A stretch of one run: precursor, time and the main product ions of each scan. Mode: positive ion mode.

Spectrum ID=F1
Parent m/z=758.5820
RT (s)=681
mz | Relative intensity
---: | ---:
215.1767 | 10
262.2495 | 12
307.2643 | 10
309.2702 | 10
310.2777 | 11
320.1391 | 11
337.1004 | 18
365.1333 | 19
445.2224 | 12
693.5742 | 10
755.5670 | 24
756.5319 | 32
757.0277 | 18
758.5837 | 100
END

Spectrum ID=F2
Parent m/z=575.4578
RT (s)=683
mz | Relative intensity
---: | ---:
133.0981 | 17
227.1981 | 100
228.2017 | 9
259.1678 | 8
261.1159 | 9
261.1416 | 10
283.2651 | 13
295.2013 | 14
319.2211 | 21
337.1013 | 26
365.0999 | 12
365.1437 | 10
573.4486 | 34
575.4602 | 42
END

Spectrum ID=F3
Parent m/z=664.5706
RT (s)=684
mz | Relative intensity
---: | ---:
89.0649 | 1
133.0849 | 2
135.1173 | 1
177.1146 | 1
227.1998 | 100
228.2047 | 21
255.2324 | 2
271.2237 | 1
283.2650 | 2
311.2958 | 2
312.2965 | 1
325.1999 | 3
365.1332 | 3
383.2129 | 3
END

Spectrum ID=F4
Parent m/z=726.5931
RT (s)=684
mz | Relative intensity
---: | ---:
161.1358 | 7
201.1268 | 7
206.2101 | 7
263.2597 | 8
285.2671 | 8
337.1042 | 15
338.1661 | 7
381.2679 | 9
467.2722 | 9
595.4985 | 8
723.5071 | 9
723.5752 | 36
724.5818 | 26
726.5972 | 100
END

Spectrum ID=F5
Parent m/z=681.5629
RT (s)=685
mz | Relative intensity
---: | ---:
283.2612 | 4
284.2663 | 7
285.2711 | 2
337.1043 | 53
338.1065 | 10
339.1091 | 2
361.2362 | 2
365.1353 | 100
366.1385 | 24
367.1389 | 4
401.2288 | 2
678.5312 | 2
679.5551 | 10
681.5634 | 84
END

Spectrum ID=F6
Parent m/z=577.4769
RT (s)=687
mz | Relative intensity
---: | ---:
105.0663 | 4
133.0861 | 4
155.0619 | 5
183.1043 | 7
227.1978 | 100
228.2038 | 15
319.2181 | 12
321.2399 | 6
337.1115 | 5
365.1387 | 6
366.1517 | 4
575.4067 | 9
575.4617 | 35
577.4739 | 48
END

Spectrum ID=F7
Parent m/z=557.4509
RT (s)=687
mz | Relative intensity
---: | ---:
119.0856 | 11
147.1155 | 12
227.2046 | 8
233.1658 | 8
251.1986 | 7
255.2368 | 6
263.2356 | 8
273.1800 | 100
274.1844 | 14
283.2610 | 7
287.1964 | 7
299.0478 | 6
309.2925 | 9
557.4462 | 23
END

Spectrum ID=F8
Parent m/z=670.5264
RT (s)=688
mz | Relative intensity
---: | ---:
111.0966 | 6
309.2797 | 8
311.2963 | 10
325.1936 | 19
337.1094 | 7
343.2194 | 8
365.1318 | 21
385.2424 | 7
387.2486 | 11
389.2278 | 8
599.4530 | 16
607.4659 | 12
668.5004 | 7
670.5289 | 100
END

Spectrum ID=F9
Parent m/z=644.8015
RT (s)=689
mz | Relative intensity
---: | ---:
115.0751 | 45
117.0878 | 41
157.1039 | 24
157.1293 | 34
175.1330 | 100
233.1734 | 56
283.2616 | 24
309.2808 | 24
389.2508 | 55
447.2934 | 81
505.3344 | 40
563.3713 | 44
621.4149 | 52
642.5302 | 27
END

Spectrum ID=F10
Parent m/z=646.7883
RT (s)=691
mz | Relative intensity
---: | ---:
117.0925 | 30
175.1344 | 36
233.1727 | 15
337.1058 | 100
380.2434 | 19
389.2535 | 27
409.2615 | 17
447.2940 | 31
496.3279 | 15
505.3340 | 32
563.3706 | 15
564.3798 | 18
619.4019 | 14
621.4252 | 23
END

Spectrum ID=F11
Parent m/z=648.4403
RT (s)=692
mz | Relative intensity
---: | ---:
117.0935 | 3
175.1307 | 3
186.1240 | 4
337.1032 | 100
338.1069 | 11
380.2400 | 3
389.2549 | 4
390.2510 | 3
447.2880 | 5
505.3375 | 5
563.3754 | 3
621.4218 | 4
622.4244 | 3
648.4417 | 16
END

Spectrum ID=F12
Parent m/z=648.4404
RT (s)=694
mz | Relative intensity
---: | ---:
117.0908 | 5
157.1220 | 4
186.1206 | 5
233.1741 | 4
337.1039 | 100
338.1070 | 13
389.2476 | 5
438.2780 | 5
447.2891 | 10
448.2948 | 5
505.3326 | 8
563.3744 | 7
621.4198 | 8
648.4382 | 22
END

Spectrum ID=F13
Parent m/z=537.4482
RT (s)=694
mz | Relative intensity
---: | ---:
143.0833 | 4
228.1990 | 5
237.1461 | 4
239.2350 | 4
242.1594 | 4
256.1704 | 6
262.2554 | 7
264.2661 | 6
266.3145 | 5
282.2757 | 21
491.3700 | 4
535.4255 | 5
535.4620 | 5
537.4516 | 100
END

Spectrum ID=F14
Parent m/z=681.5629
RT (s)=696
mz | Relative intensity
---: | ---:
111.1237 | 1
283.2657 | 4
284.2714 | 4
285.2708 | 3
337.1032 | 44
338.1071 | 6
339.1113 | 2
365.1350 | 100
365.1927 | 1
366.1386 | 22
367.1450 | 1
678.5289 | 2
679.5494 | 5
681.5617 | 86
END

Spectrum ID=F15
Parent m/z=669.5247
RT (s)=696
mz | Relative intensity
---: | ---:
226.9519 | 8
311.2941 | 7
325.1959 | 10
343.2220 | 12
365.1318 | 24
366.1476 | 9
383.2180 | 17
384.2211 | 10
385.2323 | 14
387.2477 | 8
599.4603 | 16
666.5704 | 26
667.4992 | 13
669.5280 | 100
END

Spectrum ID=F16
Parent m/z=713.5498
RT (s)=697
mz | Relative intensity
---: | ---:
139.0797 | 12
227.1953 | 14
229.2059 | 20
255.1415 | 11
282.2785 | 13
309.2680 | 11
401.2296 | 17
643.4538 | 14
697.5436 | 12
709.5823 | 16
710.6010 | 18
711.5023 | 23
711.5536 | 35
713.5533 | 100
END

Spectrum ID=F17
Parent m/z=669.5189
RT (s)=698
mz | Relative intensity
---: | ---:
312.2883 | 13
325.2023 | 13
343.2166 | 22
365.1361 | 47
383.2191 | 15
385.2339 | 71
387.2438 | 14
648.4393 | 16
648.7657 | 26
665.5543 | 21
666.5699 | 31
667.4919 | 20
667.5465 | 20
669.5220 | 100
END

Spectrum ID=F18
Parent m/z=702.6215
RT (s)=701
mz | Relative intensity
---: | ---:
127.1476 | 5
226.9482 | 5
309.2779 | 100
310.2830 | 24
311.2928 | 22
365.1313 | 16
387.2418 | 4
503.3665 | 4
555.4351 | 5
613.4735 | 5
645.3604 | 8
646.3665 | 5
699.5369 | 11
701.0098 | 5
END

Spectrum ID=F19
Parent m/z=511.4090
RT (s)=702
mz | Relative intensity
---: | ---:
97.0661 | 11
132.0902 | 9
184.8988 | 8
195.9588 | 5
227.1391 | 100
228.1417 | 24
241.2578 | 6
256.2635 | 5
261.0302 | 5
283.2811 | 6
285.0369 | 6
371.2342 | 6
467.4418 | 5
511.4135 | 32
END

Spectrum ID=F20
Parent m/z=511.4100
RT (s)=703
mz | Relative intensity
---: | ---:
79.0552 | 3
116.0544 | 3
121.1068 | 3
145.1030 | 3
158.9720 | 2
226.2117 | 3
227.1393 | 100
228.1444 | 9
229.1473 | 3
229.8914 | 2
245.1713 | 3
283.2630 | 3
307.2617 | 3
511.4120 | 55
END

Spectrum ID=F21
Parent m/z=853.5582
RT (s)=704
mz | Relative intensity
---: | ---:
115.0764 | 2
226.9526 | 3
227.1395 | 7
323.1803 | 2
365.0914 | 3
365.1355 | 100
366.1378 | 23
367.1490 | 3
511.4081 | 32
512.4141 | 9
513.4175 | 3
850.7010 | 4
851.6000 | 4
851.6790 | 2
END

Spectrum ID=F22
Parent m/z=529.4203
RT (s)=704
mz | Relative intensity
---: | ---:
121.0992 | 5
142.9648 | 5
164.9152 | 4
226.9557 | 5
227.1985 | 100
240.1731 | 4
245.1432 | 6
273.1877 | 6
309.2178 | 4
373.2099 | 4
397.3014 | 4
468.0585 | 5
526.4566 | 4
529.4218 | 43
END

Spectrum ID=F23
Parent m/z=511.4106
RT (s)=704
mz | Relative intensity
---: | ---:
128.0667 | 1
131.0872 | 1
143.0938 | 1
145.0992 | 2
148.1215 | 1
227.1409 | 100
227.2521 | 1
228.1441 | 12
231.2100 | 1
256.2616 | 1
287.8596 | 1
307.2623 | 1
468.3734 | 1
511.4095 | 48
END

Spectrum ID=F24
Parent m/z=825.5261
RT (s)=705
mz | Relative intensity
---: | ---:
227.1397 | 16
255.2297 | 20
267.1545 | 3
282.2257 | 3
283.2620 | 4
337.1028 | 100
338.1072 | 22
347.1493 | 3
411.3622 | 10
412.3666 | 4
511.4110 | 60
512.4141 | 15
823.6533 | 4
823.6918 | 3
END

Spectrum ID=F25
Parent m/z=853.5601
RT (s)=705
mz | Relative intensity
---: | ---:
117.0925 | 2
175.1333 | 2
227.1403 | 8
337.1072 | 5
365.1351 | 100
366.1387 | 18
367.1439 | 4
413.3729 | 2
511.4102 | 31
512.4150 | 5
537.4266 | 3
850.6580 | 2
850.7405 | 2
851.6019 | 3
END

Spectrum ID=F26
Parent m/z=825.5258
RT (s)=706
mz | Relative intensity
---: | ---:
99.0404 | 4
161.1315 | 5
227.1395 | 17
255.2307 | 31
256.2358 | 6
257.1490 | 5
298.2748 | 5
337.1041 | 100
338.1071 | 5
411.3617 | 20
412.3642 | 8
511.4110 | 71
512.4158 | 18
513.4121 | 7
END

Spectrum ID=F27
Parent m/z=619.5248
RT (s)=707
mz | Relative intensity
---: | ---:
99.0474 | 3
169.1211 | 3
225.0677 | 3
227.1995 | 37
228.2022 | 3
305.1698 | 14
306.1740 | 5
310.2859 | 4
311.2029 | 5
311.2964 | 18
312.3018 | 3
319.1800 | 5
617.4705 | 14
619.5222 | 100
END

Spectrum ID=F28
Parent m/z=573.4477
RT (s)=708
mz | Relative intensity
---: | ---:
227.1995 | 100
228.2032 | 3
233.1144 | 10
261.1459 | 7
264.1652 | 3
283.2243 | 3
283.2616 | 12
311.2344 | 3
311.2936 | 4
337.1018 | 7
337.1675 | 3
338.1015 | 4
571.4734 | 3
573.4483 | 25
END

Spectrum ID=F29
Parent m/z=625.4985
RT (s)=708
mz | Relative intensity
---: | ---:
263.2492 | 7
277.1773 | 10
295.1894 | 9
317.1642 | 8
327.2216 | 9
329.2056 | 12
341.2395 | 11
342.2538 | 10
343.2219 | 23
471.3812 | 33
513.3896 | 7
622.5430 | 15
623.4959 | 18
625.4975 | 100
END

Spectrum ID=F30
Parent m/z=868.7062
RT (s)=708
mz | Relative intensity
---: | ---:
223.0941 | 10
226.9481 | 21
255.2290 | 100
256.2305 | 28
323.1106 | 12
336.9232 | 9
365.1339 | 9
411.3583 | 22
456.3636 | 9
471.3503 | 10
865.5918 | 13
865.6650 | 15
866.6682 | 50
868.7141 | 39
END

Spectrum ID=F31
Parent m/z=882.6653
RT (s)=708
mz | Relative intensity
---: | ---:
311.2890 | 22
323.2666 | 15
401.3478 | 11
423.3708 | 11
473.3907 | 14
511.3383 | 11
537.4212 | 12
567.4423 | 29
583.8801 | 13
599.4824 | 10
879.6725 | 13
880.6483 | 11
880.7251 | 10
882.6635 | 100
END

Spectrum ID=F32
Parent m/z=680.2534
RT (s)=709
mz | Relative intensity
---: | ---:
135.0809 | 2
227.2026 | 2
243.0951 | 2
283.2610 | 13
284.2637 | 7
337.1028 | 43
338.1025 | 6
365.1349 | 100
366.1383 | 23
367.1424 | 3
395.2547 | 4
664.6230 | 1
677.5681 | 2
678.5486 | 2
END

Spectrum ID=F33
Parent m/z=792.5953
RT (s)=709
mz | Relative intensity
---: | ---:
139.1096 | 4
147.1118 | 4
185.1121 | 4
221.1365 | 5
269.1860 | 5
297.2503 | 4
309.2810 | 14
378.3200 | 4
485.3448 | 4
509.4010 | 4
778.5961 | 4
788.5922 | 4
790.5880 | 9
792.5988 | 100
END

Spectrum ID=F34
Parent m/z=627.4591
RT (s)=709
mz | Relative intensity
---: | ---:
89.0594 | 8
107.0878 | 10
195.1055 | 8
205.0847 | 8
307.2609 | 20
334.2083 | 9
337.1048 | 8
343.2234 | 16
471.3767 | 63
472.3764 | 34
505.3393 | 9
513.3929 | 30
625.5000 | 100
627.4548 | 12
END

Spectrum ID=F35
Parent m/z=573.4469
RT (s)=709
mz | Relative intensity
---: | ---:
202.9678 | 3
227.1619 | 4
227.1989 | 100
228.2049 | 7
231.0992 | 6
261.1131 | 4
261.1429 | 5
263.1586 | 6
283.2629 | 12
311.2913 | 6
337.1060 | 10
365.1337 | 4
571.4327 | 4
573.4474 | 19
END

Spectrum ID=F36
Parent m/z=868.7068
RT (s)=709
mz | Relative intensity
---: | ---:
99.1152 | 8
125.1239 | 7
131.0827 | 8
151.1121 | 8
255.2297 | 100
256.2385 | 21
257.2387 | 9
269.2354 | 7
323.1134 | 13
411.3607 | 11
865.5838 | 9
865.6732 | 12
866.6563 | 29
868.7083 | 47
END

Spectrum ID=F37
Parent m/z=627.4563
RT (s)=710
mz | Relative intensity
---: | ---:
95.0892 | 7
103.0570 | 8
149.0937 | 8
195.1104 | 8
201.0873 | 10
231.2136 | 7
283.2630 | 12
315.1513 | 14
327.1955 | 8
343.2284 | 10
471.3791 | 70
472.3809 | 29
513.3768 | 14
625.4968 | 100
END

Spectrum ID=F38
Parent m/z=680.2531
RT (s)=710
mz | Relative intensity
---: | ---:
219.1706 | 1
227.1978 | 3
255.2302 | 2
283.2625 | 15
284.2658 | 6
337.1030 | 46
338.1063 | 7
365.1339 | 100
366.1383 | 22
367.1360 | 4
368.2272 | 2
395.2551 | 3
677.5519 | 3
678.5294 | 2
END

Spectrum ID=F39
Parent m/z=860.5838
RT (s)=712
mz | Relative intensity
---: | ---:
117.0931 | 7
156.1172 | 5
176.1386 | 5
233.1720 | 5
278.2433 | 7
331.2503 | 7
407.2871 | 5
505.3281 | 6
565.4305 | 5
792.5942 | 100
793.5195 | 6
793.5913 | 51
794.6116 | 12
857.6766 | 7
END

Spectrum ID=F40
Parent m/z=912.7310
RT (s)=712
mz | Relative intensity
---: | ---:
133.0814 | 19
143.1027 | 11
155.1073 | 13
161.1292 | 10
235.2066 | 10
255.2289 | 100
283.2623 | 11
299.2573 | 10
467.3050 | 10
573.4487 | 15
909.7099 | 12
910.6242 | 13
910.6843 | 13
912.7325 | 57
END

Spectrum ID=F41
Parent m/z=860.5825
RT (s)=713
mz | Relative intensity
---: | ---:
117.1028 | 4
175.1313 | 5
239.1443 | 4
394.3647 | 6
407.3629 | 4
416.2401 | 4
612.4157 | 4
662.6043 | 5
792.5970 | 100
793.6000 | 63
794.5975 | 16
795.5358 | 4
795.6115 | 5
815.5823 | 4
END

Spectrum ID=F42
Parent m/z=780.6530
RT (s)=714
mz | Relative intensity
---: | ---:
221.1383 | 8
255.2312 | 100
256.2335 | 19
257.2423 | 12
283.2655 | 18
297.2748 | 14
335.1836 | 7
337.0992 | 15
368.9557 | 8
438.3203 | 7
661.5180 | 7
777.5826 | 11
777.6243 | 15
778.6152 | 8
END

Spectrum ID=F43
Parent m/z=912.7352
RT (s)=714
mz | Relative intensity
---: | ---:
135.1218 | 10
147.1123 | 12
164.0764 | 9
175.1375 | 9
255.2296 | 100
283.2635 | 14
284.2637 | 12
360.2314 | 10
567.4559 | 11
734.6740 | 10
909.6351 | 13
909.7432 | 12
910.7137 | 15
912.7377 | 40
END

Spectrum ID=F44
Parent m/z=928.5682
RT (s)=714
mz | Relative intensity
---: | ---:
123.0871 | 8
154.0954 | 8
161.0923 | 12
311.3045 | 12
394.2143 | 7
614.4200 | 9
792.5952 | 100
793.5916 | 35
794.5961 | 10
924.6728 | 9
925.6190 | 9
925.7151 | 11
926.6841 | 7
926.7362 | 8
END

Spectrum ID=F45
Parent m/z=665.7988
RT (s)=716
mz | Relative intensity
---: | ---:
115.0745 | 11
117.0922 | 9
175.1291 | 12
183.0995 | 9
186.1212 | 8
209.1150 | 8
365.1322 | 9
389.2527 | 11
445.2866 | 7
447.2904 | 13
505.3275 | 15
563.3744 | 12
621.4156 | 8
663.5516 | 100
END

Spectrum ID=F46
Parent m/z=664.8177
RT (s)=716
mz | Relative intensity
---: | ---:
117.0907 | 79
157.1041 | 46
157.1190 | 46
175.1322 | 84
186.1238 | 50
233.1739 | 68
302.2061 | 46
325.1984 | 54
365.1355 | 100
371.2379 | 55
389.2490 | 66
447.2910 | 85
505.3304 | 70
621.4323 | 63
END

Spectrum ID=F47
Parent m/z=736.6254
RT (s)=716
mz | Relative intensity
---: | ---:
124.0868 | 15
135.1174 | 13
159.1177 | 15
226.9583 | 16
255.2286 | 100
279.1589 | 12
283.2503 | 14
297.2769 | 23
451.2865 | 18
455.3126 | 16
733.5822 | 21
734.5621 | 13
734.6130 | 13
736.6296 | 30
END

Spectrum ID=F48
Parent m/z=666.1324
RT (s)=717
mz | Relative intensity
---: | ---:
117.0901 | 30
175.1335 | 25
215.1418 | 15
233.1715 | 24
331.2086 | 17
365.1322 | 17
387.2352 | 13
389.2505 | 13
447.2887 | 21
448.2937 | 11
563.3764 | 14
621.4160 | 13
663.5476 | 100
664.5549 | 65
END

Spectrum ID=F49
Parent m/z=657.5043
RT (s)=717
mz | Relative intensity
---: | ---:
309.2762 | 100
310.2809 | 27
311.2953 | 22
317.1685 | 7
337.1007 | 6
345.1906 | 8
371.2621 | 6
373.2321 | 11
374.2397 | 10
505.3279 | 6
511.4085 | 9
654.5215 | 6
655.5217 | 13
657.5035 | 36
END

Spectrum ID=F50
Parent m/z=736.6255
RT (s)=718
mz | Relative intensity
---: | ---:
151.1105 | 11
177.1705 | 8
226.9490 | 13
255.2308 | 100
256.2276 | 11
283.2589 | 33
297.2768 | 19
351.2177 | 11
411.3572 | 21
602.5109 | 21
733.5363 | 13
733.6189 | 11
734.5519 | 10
734.6508 | 13
END

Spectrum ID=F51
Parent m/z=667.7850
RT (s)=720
mz | Relative intensity
---: | ---:
117.0929 | 18
186.1216 | 18
215.1429 | 20
273.1862 | 22
281.1378 | 22
325.1936 | 21
365.1371 | 18
380.2489 | 21
447.2859 | 33
505.3322 | 30
563.3732 | 27
664.5515 | 31
665.5608 | 56
667.7846 | 100
END

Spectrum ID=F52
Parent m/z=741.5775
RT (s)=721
mz | Relative intensity
---: | ---:
233.1840 | 11
255.2342 | 17
256.2325 | 22
283.2580 | 12
427.2554 | 16
453.2953 | 13
461.3268 | 10
481.3416 | 10
602.5038 | 13
603.5205 | 13
716.0284 | 10
738.6250 | 15
739.6017 | 75
741.5787 | 100
END

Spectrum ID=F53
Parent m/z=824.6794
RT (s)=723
mz | Relative intensity
---: | ---:
109.1006 | 5
133.0872 | 6
227.2314 | 5
255.2306 | 100
256.2324 | 16
257.2383 | 7
284.2685 | 5
297.2779 | 7
299.2535 | 6
383.3511 | 5
779.5658 | 7
803.5529 | 5
822.6436 | 12
824.6807 | 32
END

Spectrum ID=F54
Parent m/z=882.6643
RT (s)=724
mz | Relative intensity
---: | ---:
82.0736 | 13
101.0935 | 11
228.7865 | 10
311.2936 | 42
312.2957 | 30
327.1975 | 13
343.2266 | 10
569.4537 | 13
878.7036 | 16
879.7180 | 10
880.6512 | 30
880.7281 | 17
880.8618 | 10
882.6621 | 100
END

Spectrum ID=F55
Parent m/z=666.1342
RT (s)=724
mz | Relative intensity
---: | ---:
117.0920 | 69
157.1198 | 50
175.1327 | 65
186.1238 | 60
233.1752 | 46
291.2175 | 39
389.2513 | 53
438.2832 | 42
447.2903 | 72
505.3298 | 53
563.3792 | 56
621.4241 | 46
663.5533 | 100
664.5559 | 75
END

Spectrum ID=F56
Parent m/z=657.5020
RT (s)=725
mz | Relative intensity
---: | ---:
117.0944 | 5
123.0429 | 4
157.1200 | 9
233.1713 | 6
261.1877 | 4
283.2653 | 8
291.2144 | 6
309.2771 | 100
310.2820 | 19
311.2915 | 24
377.3226 | 6
654.5171 | 4
655.5182 | 8
657.5031 | 19
END

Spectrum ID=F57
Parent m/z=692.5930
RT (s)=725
mz | Relative intensity
---: | ---:
104.1108 | 12
255.2334 | 57
256.2348 | 20
263.1643 | 17
283.2618 | 100
297.2773 | 15
311.2884 | 12
312.2920 | 17
437.3398 | 21
667.4628 | 11
667.7943 | 12
668.1302 | 31
689.4932 | 10
690.5064 | 14
END

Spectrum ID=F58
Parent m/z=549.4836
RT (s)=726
mz | Relative intensity
---: | ---:
227.2072 | 9
238.0928 | 6
255.2165 | 6
280.2773 | 6
284.2720 | 6
287.1522 | 6
295.2033 | 50
296.2071 | 15
329.2877 | 7
337.1077 | 16
365.1417 | 10
475.2971 | 7
547.3407 | 8
549.4774 | 100
END

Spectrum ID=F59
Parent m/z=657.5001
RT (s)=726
mz | Relative intensity
---: | ---:
117.0909 | 5
175.1302 | 8
233.1720 | 4
283.2629 | 7
309.2766 | 100
310.2819 | 28
311.2933 | 13
447.2997 | 4
505.3328 | 4
654.5079 | 5
654.5445 | 5
655.4813 | 4
655.5288 | 13
657.5033 | 29
END

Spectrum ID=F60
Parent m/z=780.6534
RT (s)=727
mz | Relative intensity
---: | ---:
87.0424 | 3
122.0687 | 3
211.2091 | 2
255.2309 | 100
256.2375 | 24
283.2588 | 5
297.0894 | 3
297.2795 | 3
299.2551 | 3
315.2898 | 5
327.2003 | 3
777.5556 | 3
777.6065 | 5
780.6480 | 12
END

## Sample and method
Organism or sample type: Homo sapiens
Instrument: maXis
Study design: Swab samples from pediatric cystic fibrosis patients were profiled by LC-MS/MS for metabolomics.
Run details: clinical group: pediatric cystic fibrosis; method: maXis LC-MS/MS
Data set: Pediatric CF samples
Repository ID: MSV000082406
